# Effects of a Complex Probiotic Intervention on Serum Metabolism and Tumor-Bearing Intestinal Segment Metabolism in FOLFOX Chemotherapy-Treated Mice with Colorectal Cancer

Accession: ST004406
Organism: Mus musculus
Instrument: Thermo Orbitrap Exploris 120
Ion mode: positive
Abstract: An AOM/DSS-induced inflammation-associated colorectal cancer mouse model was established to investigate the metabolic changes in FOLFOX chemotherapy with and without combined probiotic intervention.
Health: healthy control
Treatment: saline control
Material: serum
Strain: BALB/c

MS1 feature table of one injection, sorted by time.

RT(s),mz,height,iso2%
182,291.975,9.9e5,-
182,414.897,7.1e5,-
182,166.951,6.7e5,-
182,487.929,4.8e5,-
182,376.929,3.7e5,40
182,510.741,3.6e5,-
182,490.883,3.5e5,-
182,318.918,2.7e5,-
182,356.856,2.2e5,-
182,512.740,2.0e5,-
182,376.825,1.9e5,-
182,474.764,1.9e5,-
182,489.928,1.8e5,-
182,473.781,1.6e5,-
182,220.941,1.6e5,-
182,296.927,1.6e5,-
182,474.906,1.5e5,-
182,208.013,1.5e5,-
182,456.830,1.1e5,-
182,276.850,1.1e5,-
182,312.902,1.0e5,-
182,375.804,9.5e4,-
182,165.930,9.0e4,-
182,168.949,8.1e4,-
182,583.890,2.7e6,-
182,485.913,2.5e6,-
182,666.760,2.2e6,48
182,568.783,2.1e6,46
182,493.075,1.8e6,-
182,205.998,1.5e6,-
182,591.052,1.5e6,-
182,486.838,1.4e6,-
182,130.086,1.3e6,-
182,345.926,1.3e6,-
182,764.737,1.3e6,-
182,427.871,1.2e6,-
182,428.796,1.2e6,-
182,192.907,1.1e6,-
182,724.803,9.9e5,-
182,628.802,9.1e5,-
182,584.815,8.8e5,-
182,525.849,8.5e5,-
182,689.029,8.3e5,-
182,487.911,8.2e5,-
182,336.890,8.1e5,-
182,180.871,8.0e5,-
182,766.720,7.3e5,-
182,472.785,6.9e5,-
182,401.952,6.6e5,-
182,488.835,6.3e5,-
182,608.718,6.2e5,-
182,526.773,6.2e5,-
182,430.794,6.2e5,-
182,630.783,5.6e5,-
182,541.880,5.5e5,-
182,862.714,5.4e5,-
182,512.874,5.4e5,-
182,429.870,4.8e5,-
182,864.700,4.8e5,-
182,668.737,4.8e5,-
182,532.847,4.7e5,-
182,586.813,4.6e5,-
182,624.750,4.4e5,-
182,570.760,4.3e5,56
182,238.913,4.3e5,-
182,670.740,4.3e5,-
182,527.846,4.1e5,-
182,530.825,4.1e5,-
182,768.701,3.8e5,-
182,632.788,3.7e5,-
182,806.654,3.6e5,-
182,347.924,3.6e5,-
182,300.121,3.6e5,-
182,371.962,3.5e5,-
182,443.903,3.5e5,-
182,610.720,3.3e5,-
182,610.851,2.9e5,-
182,434.867,2.8e5,-
182,474.803,2.8e5,-
182,706.695,2.8e5,-
182,140.936,2.8e5,-
182,474.784,2.8e5,-
182,454.832,2.8e5,-
182,866.691,2.8e5,-
182,237.892,2.5e5,-
182,552.809,2.5e5,-
182,318.878,2.4e5,-
182,112.896,2.4e5,-
182,194.905,2.4e5,-
182,808.638,2.3e5,-
182,966.643,2.3e5,-
182,388.860,2.2e5,-
182,391.932,2.2e5,-
182,585.867,2.0e5,-
182,685.827,2.0e5,-
182,362.905,1.9e5,-
182,416.895,1.9e5,-
182,469.939,1.9e5,-
182,588.861,1.8e5,-
182,532.804,1.8e5,-
182,334.872,1.5e5,-
182,335.868,1.4e5,-
182,280.949,1.3e5,-
182,122.925,1.2e5,-
182,293.858,1.1e5,-
182,411.897,9.9e4,-
182,77.927,9.3e4,-
182,431.770,9.1e4,-
183,96.928,2.1e6,-
183,330.819,1.4e6,-
183,84.911,1.1e6,-
183,412.764,1.0e6,-
183,442.978,7.5e5,-
183,247.949,6.4e5,-
183,139.915,5.1e5,-
183,414.763,4.6e5,-
183,274.852,4.3e5,-
183,86.909,4.1e5,-
183,225.970,3.9e5,-
183,385.861,3.9e5,-
183,444.994,3.3e5,-
183,274.909,3.0e5,-
183,196.952,2.5e5,-
183,394.102,2.3e5,-
183,483.838,2.2e5,-
183,374.809,2.0e5,-
183,329.894,1.9e5,-
183,672.698,1.5e5,-
183,572.739,1.5e5,-
183,249.947,1.5e5,-
183,468.730,1.2e5,-
183,98.926,1.1e5,-
183,222.823,1.0e5,-
183,574.718,1.0e5,-
183,796.525,9.8e4,-
183,512.720,9.6e4,-
183,416.761,8.9e4,-
183,409.183,7.8e4,-
184,314.787,1.9e6,-
184,345.001,1.1e6,-
184,232.842,7.4e5,-
184,316.785,6.6e5,-
184,156.042,6.2e5,-
184,347.017,5.6e5,-
184,176.008,2.6e5,-
184,140.047,2.1e5,-
184,467.806,1.9e5,-
184,189.967,1.8e5,-
184,416.742,1.3e5,-
184,396.790,1.3e5,-
184,349.971,1.3e5,-
184,376.788,1.3e5,-
184,550.676,1.3e5,-
184,160.901,8.5e5,-
184,370.754,7.1e5,-
184,372.752,2.9e5,-
184,414.743,2.7e5,-
184,360.995,2.3e5,-
184,452.699,2.2e5,-
184,514.699,1.9e5,-
184,576.699,1.8e5,-
184,285.083,1.7e5,-
184,638.699,1.5e5,-
184,676.654,1.4e5,-
184,516.698,1.4e5,-
184,476.744,1.4e5,-
184,162.899,1.3e5,-
184,195.881,1.3e5,-
184,184.133,1.2e5,-
184,276.832,1.1e5,-
184,678.653,9.9e4,-
184,333.793,9.8e4,-
184,432.841,9.5e4,-
184,640.697,9.4e4,-
184,214.039,8.6e4,-
184,614.654,7.7e4,-
184,277.105,7.6e4,-
184,417.737,7.2e4,-
184,547.361,6.6e4,-
185,70.065,1.7e6,-
185,102.091,1.3e6,-
185,298.813,2.9e5,-
185,354.780,1.4e5,-
185,78.956,1.4e5,-
185,415.739,1.4e5,-
185,216.868,1.2e5,-
185,321.131,9.4e4,-
185,300.811,9.0e4,-
185,251.139,8.8e4,-
185,204.136,8.7e4,-
186,174.124,8.7e5,-
186,241.155,2.8e5,-
186,373.133,2.4e5,-
186,382.272,1.5e5,-
186,145.108,1.4e5,-
186,158.092,8.5e4,-
186,123.055,7.6e4,-
186,73.084,7.4e4,-
186,193.962,6.7e4,-
187,141.066,9.8e5,-
187,174.113,9.4e5,-
187,98.071,2.4e5,-
187,229.155,2.3e5,-
187,119.118,1.2e5,-
187,87.067,9.1e4,-
187,310.176,8.8e4,-
187,311.160,2.6e5,-
187,144.102,2.0e5,-
187,271.140,1.4e5,-
187,188.176,8.2e4,-
187,144.113,7.1e4,-
187,168.077,6.7e4,-
188,198.087,3.0e6,-
188,228.159,2.2e5,-
188,267.137,1.7e5,-
188,142.086,1.5e5,-
188,199.001,1.3e5,-
188,110.071,1.1e5,-
188,180.102,9.7e4,-
188,129.102,9.5e4,-
188,257.124,7.0e4,-
188,290.269,6.3e4,-
189,89.071,2.2e5,-
189,200.023,1.7e5,-
189,197.140,1.3e5,-
189,231.170,1.2e5,-
189,190.097,1.0e5,-
189,199.999,7.8e4,-
189,161.092,7.8e4,-
189,125.071,7.5e4,-
189,167.048,7.3e4,-
189,169.076,7.0e4,-
189,279.093,6.6e4,-
190,162.112,1.7e6,-
190,111.055,9.3e5,-
190,127.098,8.8e5,-
190,143.082,8.7e5,-
190,74.096,7.2e5,-
190,83.060,6.6e5,-
190,245.150,6.4e5,-
190,227.079,3.9e5,-
190,101.071,3.7e5,-
190,274.274,3.2e5,-
190,262.165,3.0e5,-
190,189.123,2.9e5,-
190,99.092,2.9e5,-
190,202.119,1.5e5,-
190,188.128,1.4e5,-
190,111.092,1.4e5,-
190,131.118,1.2e5,-
190,108.056,1.2e5,-
190,281.090,1.1e5,-
190,225.207,1.0e5,-
190,147.113,1.0e5,-
190,85.076,9.6e4,-
190,185.092,9.4e4,-
190,87.055,8.7e4,-
190,179.118,8.3e4,-
190,128.082,8.2e4,-
190,181.037,8.2e4,-
190,116.986,8.0e4,-
190,106.086,7.8e4,-
190,84.044,7.7e4,-
190,99.055,7.3e4,-
191,133.061,3.0e6,-
191,115.050,2.9e6,-
191,130.097,2.4e6,-
191,76.075,1.7e6,-
191,204.134,1.3e6,-
191,90.055,1.2e6,-
191,175.119,5.1e5,-
191,112.087,4.8e5,-
191,86.060,3.9e5,-
191,144.982,3.6e5,-
191,147.076,3.0e5,-
191,97.076,2.9e5,-
191,189.160,2.8e5,-
191,114.055,2.8e5,-
191,144.066,2.6e5,-
191,75.055,2.5e5,-
191,155.043,2.1e5,-
191,157.097,2.1e5,-
191,185.032,2.0e5,-
191,246.134,1.7e5,-
191,294.037,1.7e5,-
191,146.980,1.6e5,-
191,308.197,1.6e5,-
191,175.071,1.4e5,-
191,89.035,1.2e5,-
191,173.071,1.2e5,-
191,126.055,1.2e5,-
191,116.081,1.0e5,-
191,153.088,1.0e5,-
191,160.097,9.9e4,-
191,238.119,9.7e4,-
191,100.076,9.5e4,-
191,152.071,9.0e4,-
191,148.097,8.8e4,-
191,140.118,8.6e4,-
191,199.180,8.1e4,-
191,216.134,7.9e4,-
191,165.066,7.7e4,-
191,129.066,7.6e4,-
191,213.087,6.8e4,-
191,139.061,6.7e4,-
191,203.150,6.7e4,-
192,218.139,1.3e6,-
192,85.132,7.9e5,-
192,104.071,7.1e5,-
192,256.081,4.8e5,-
192,127.050,3.3e5,-
192,176.128,2.2e5,-
192,124.039,1.6e5,-
192,114.031,1.2e5,-
192,162.076,7.7e4,-
192,81.045,6.8e4,-
192,271.140,2.9e5,-
192,289.176,8.0e4,-
192,214.144,6.5e4,-
193,114.031,8.0e5,-
193,152.142,7.3e5,-
193,190.107,6.1e5,-
193,126.102,4.8e5,-
193,179.024,1.3e5,-
193,901.229,1.1e5,-
193,177.159,8.2e4,-
193,116.030,7.5e4,-
193,570.457,7.4e4,-
193,232.009,7.3e4,-
193,247.983,6.5e4,-
194,158.188,3.3e5,-
194,161.198,3.2e5,-
194,123.088,1.8e5,-
194,684.203,1.2e5,32
194,526.431,6.6e4,-
195,168.251,1.9e6,-
195,83.120,2.5e5,-
195,146.081,1.8e5,-
195,167.244,1.8e5,-
195,124.024,1.1e5,-
195,614.484,7.4e4,-
195,584.473,6.8e4,-
195,166.086,9.9e5,-
195,88.022,8.1e4,-
195,102.055,8.0e4,-
196,180.978,3.2e5,-
197,176.128,2.5e6,-
197,107.114,1.4e6,-
197,262.981,7.6e5,-
198,996.907,2.3e6,-
198,344.984,6.4e5,-
198,129.957,5.9e5,-
198,540.973,2.9e6,-
198,1125.473,1.4e6,-
198,1195.497,1.4e6,-
198,879.963,1.3e6,-
198,254.983,1.2e6,-
198,376.967,1.0e6,-
198,704.478,9.6e5,-
198,418.988,9.4e5,-
198,299.009,9.1e5,-
198,474.000,9.1e5,-
198,135.003,9.0e5,-
198,787.956,8.6e5,-
198,868.481,8.5e5,-
198,146.019,7.7e5,-
198,448.978,7.1e5,-
198,271.973,6.6e5,-
199,744.978,2.8e6,-
199,1130.534,2.7e6,-
199,664.998,1.2e6,-
199,500.991,1.2e6,-
199,582.995,1.1e6,-
199,87.332,6.3e5,-
199,1171.535,2.9e6,-
199,1154.494,2.3e6,-
199,96.332,2.2e6,-
199,111.892,2.2e6,-
199,72.222,1.8e6,-
199,584.982,1.8e6,-
199,104.997,1.8e6,-
199,75.558,1.8e6,-
199,76.777,1.7e6,-
199,81.333,1.6e6,-
199,84.669,1.6e6,-
199,105.443,1.3e6,-
199,106.996,1.3e6,-
199,748.990,1.2e6,-
199,89.114,1.2e6,-
199,666.985,1.1e6,-
199,93.781,1.1e6,-
199,95.000,1.1e6,-
199,80.002,1.1e6,-
199,543.982,1.1e6,-
199,121.004,9.8e5,-
199,90.445,9.8e5,-
199,228.021,9.4e5,-
199,102.892,8.3e5,-
199,98.225,8.3e5,-
199,829.004,8.1e5,-
